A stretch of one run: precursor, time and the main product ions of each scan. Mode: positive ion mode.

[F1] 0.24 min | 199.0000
                   mz    Relative intensity
             148.9772                   100
             199.0040                    44
             171.9931                    13
             130.9663                     4
             162.9927                     3
              62.9295                     2

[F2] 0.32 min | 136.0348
                   mz    Relative intensity
             122.0193                   100
              84.9599                    76
             136.0349                    54
             113.0189                    40
             121.9662                    32
              76.9332                    29
             117.9596                    26
              62.9295                    16
              99.0033                    12
              76.9282                    11
              90.9477                    10
              97.0077                     9
              94.9436                     8
             102.9704                     8

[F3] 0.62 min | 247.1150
                   mz    Relative intensity
             215.0892                   100
             247.1158                    58
             224.9275                    40
              84.9597                    16
             229.0383                     6
             200.9189                     5
             111.0893                     4
             151.1410                     4
             102.9703                     4
              53.0391                     3

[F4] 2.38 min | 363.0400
                   mz    Relative intensity
             353.0591                   100
             363.0425                    51
             335.0484                    33
             208.0397                    14
             178.8448                    10
             200.1749                     8

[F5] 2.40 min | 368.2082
                   mz    Relative intensity
             368.2068                   100
             204.1383                    65
             156.0116                    18
             259.8955                     6
             108.0446                     6
              63.0644                     4
              53.9119                     4

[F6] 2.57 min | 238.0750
                   mz    Relative intensity
             215.0593                   100
             206.1173                    40
             134.9037                    29
             238.0758                    29
             215.0099                    27
             214.9153                    25
             233.0695                    24
             197.0486                    18
             155.9745                    13
              84.9598                     9
             215.9169                     7
             193.0493                     7
              59.0496                     6
             178.1228                     4

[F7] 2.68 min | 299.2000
                   mz    Relative intensity
              69.0451                   100
             299.1963                    49
             267.1701                    40
             193.1387                     5
              84.9597                     3
             135.1169                     3
             276.8995                     3
             253.8828                     3
              67.0545                     2
             102.0914                     2

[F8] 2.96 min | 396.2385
                   mz    Relative intensity
             396.2383                   100
             232.1693                    56
              69.0452                     4
             170.8855                     4
             204.1760                     4
             233.1730                     3
             250.1809                     3
             235.1803                     3
              90.9015                     3
             125.0518                     2

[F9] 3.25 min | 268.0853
                   mz    Relative intensity
             245.0693                   100
             227.0589                    53
             263.0799                    35
             268.0857                    30
             209.0481                    13
             250.0749                    12
             245.0456                     7
             251.1754                     5
             116.0168                     4
             227.0019                     3
              84.9599                     3
              95.0851                     3
             189.0427                     3
              62.0091                     3

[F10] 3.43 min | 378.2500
                   mz    Relative intensity
             232.1697                   100
             333.6663                    24
             300.7373                    23
             184.9921                    22
              85.9668                    20
             110.1040                    20

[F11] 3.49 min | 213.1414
                   mz    Relative intensity
             149.9404                   100
             131.9298                    72
             213.1418                    53
             172.9565                    44
             148.9688                    19
             145.0429                    17
             130.9583                    15
              90.9032                    12
             129.0477                    12
             195.1311                    10
             171.9846                     9
             130.9331                     7
             148.9438                     5
             163.9556                     5

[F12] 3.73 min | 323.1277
                   mz    Relative intensity
             259.0623                   100
             259.0856                    55
             282.0777                    37
             277.0955                    30
              74.9312                    29
             254.8360                    22
             115.9573                    21
             241.0746                    20
             282.1010                    15
             300.0666                    10
             241.0522                     8
              84.9597                     7
             277.8508                     7
             259.8399                     7

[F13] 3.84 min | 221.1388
                   mz    Relative intensity
             139.9240                   100
             157.9347                    39
             180.9505                    28
             204.1749                    27
             199.9971                    26
             176.9805                    22
              98.9751                    19
             158.9715                    12
             140.9608                     5
             139.9637                     5
             112.9667                     5
              98.8975                     5
             116.9856                     4
             157.9723                     4

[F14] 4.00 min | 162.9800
                   mz    Relative intensity
             121.9579                   100
             139.9822                    36
             100.0244                    21
              80.9315                    18
             139.9687                    15
             116.9662                     9
              80.9451                     8
             123.0403                     7
             140.0298                     7
              82.0140                     6
             118.0350                     5
              98.9420                     4
              84.9598                     3
             141.0507                     3

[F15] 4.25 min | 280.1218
                   mz    Relative intensity
             257.1060                   100
             280.1217                    25
             275.1165                    20
             239.0953                    14
              84.9599                    11
             257.0198                     5
             204.0434                     4
             197.0170                     4
             271.1211                     4
             239.0093                     2
              81.0700                     2
             124.0857                     2
              61.9504                     2
             116.8970                     2

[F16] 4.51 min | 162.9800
                   mz    Relative intensity
             121.9579                   100
             139.9823                    21
             100.0244                    19
              80.9315                    18
             139.9686                    13
             123.0403                     6
             116.9661                     6
              82.0139                     5
             118.0349                     5
              80.9452                     5
             140.0299                     5
              98.9419                     4
             141.0510                     2

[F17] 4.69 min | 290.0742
                   mz    Relative intensity
             267.0587                   100
             290.0737                    46
             226.9224                    14
              84.9599                    14
             265.0442                    12
             250.1769                    11
             185.0475                    10
             125.9979                     9
             163.0176                     8
             228.9721                     8
             281.0735                     8
             116.9380                     7
             217.0020                     7
              68.9136                     6

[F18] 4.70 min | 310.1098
                   mz    Relative intensity
             287.0938                   100
             310.1094                    54
             269.0829                    52
              84.9598                    20
             267.0681                     7
             264.8753                     6
             301.1098                     6
             222.8496                     6
             288.0972                     5
              72.9374                     5
             240.8597                     5
              95.0854                     5
              70.9583                     5
             204.8393                     4

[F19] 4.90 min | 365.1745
                   mz    Relative intensity
             301.1316                   100
             319.1426                    99
             324.1482                    37
             283.1216                    34
             342.1583                    24
             265.1110                     9
             333.1579                     6
             320.1458                     6
             227.0957                     6
             306.1359                     5
             253.1112                     5
             302.1352                     5
             315.1473                     4
              69.0449                     4

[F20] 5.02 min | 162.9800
                   mz    Relative intensity
             121.9579                   100
              80.9315                    19
             100.0244                    16
             139.9685                    14
             139.9821                    13
             123.0401                     6
             118.0350                     5
              82.0139                     5
              98.9420                     4
             140.0297                     4
             116.9661                     4
              80.9451                     3
             107.0855                     2

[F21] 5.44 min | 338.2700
                   mz    Relative intensity
             338.2710                   100
             232.9282                    36
              84.9599                    32
             198.8313                     9
             208.9911                     9
             119.9169                     9
             204.9795                     8
              95.0853                     8
             242.1346                     8
             199.8714                     8
             253.8075                     8
              57.9785                     6

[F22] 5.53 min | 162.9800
                   mz    Relative intensity
             121.9579                   100
              80.9315                    18
             100.0244                    17
             139.9685                    14
             139.9821                     9
             123.0403                     7
              82.0140                     6
             118.0350                     5
              98.9421                     4
             140.0297                     3

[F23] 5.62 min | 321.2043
                   mz    Relative intensity
             321.2055                   100
             193.1222                    38
              84.9597                    26
             208.1723                     8
             280.8555                     7
             116.1226                     6
             143.0367                     6

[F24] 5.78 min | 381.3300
                   mz    Relative intensity
             381.3303                   100
             129.0477                    21
             145.0430                    18
             311.1017                     4
              53.0618                     4
             155.0636                     4
              59.9115                     3

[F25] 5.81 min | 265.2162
                   mz    Relative intensity
             265.2136                   100
              95.0857                    83
              81.0702                    53
              67.0546                    26
              71.0494                    24
             109.1016                    23
             107.0855                    15
              93.0701                    13
              69.0701                    11
             121.1013                    11
             133.1016                    11
              97.0647                    10
              71.0859                    10
              83.0856                     9

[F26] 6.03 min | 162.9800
                   mz    Relative intensity
             121.9580                   100
              80.9316                    18
             100.0244                    16
             139.9686                    13
             139.9823                     6
             123.0404                     5
              82.0140                     5
              98.9420                     4
             118.0350                     4

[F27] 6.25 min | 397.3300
                   mz    Relative intensity
             379.3141                   100
             397.3250                    21
             380.3165                    14

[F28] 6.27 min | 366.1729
                   mz    Relative intensity
             343.1574                   100
             325.1461                    93
             366.1718                    65
             323.1303                    24
             279.8488                    13
             326.1464                    10
             344.1582                     9
             313.7440                     8
             323.8766                     8
              74.9312                     7
             356.7408                     7
             202.0001                     6
             172.8139                     6
             139.8838                     6

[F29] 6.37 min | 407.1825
                   mz    Relative intensity
             343.1576                   100
             325.1446                    67
             366.1733                    42
             407.1833                    28
             384.1602                    12
             323.1294                    11
             237.2392                     6
             129.0542                     6
             222.0050                     6
             118.9863                     6
             110.0789                     5

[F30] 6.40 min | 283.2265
                   mz    Relative intensity
             283.2287                   100
              57.0704                    98
              95.0855                    85
             109.1012                    75
              81.0700                    68
             223.2057                    62
             242.1352                    57
              71.0858                    52
              83.0855                    41
              67.0546                    38
             121.1009                    36
              97.1012                    35
             183.1739                    34
             251.1398                    30

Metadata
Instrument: Q Exactive
Method: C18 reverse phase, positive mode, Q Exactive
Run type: blank
Title: ONR Primary - plasma
Tags: sleep, GNPS, plasma, metabolomics
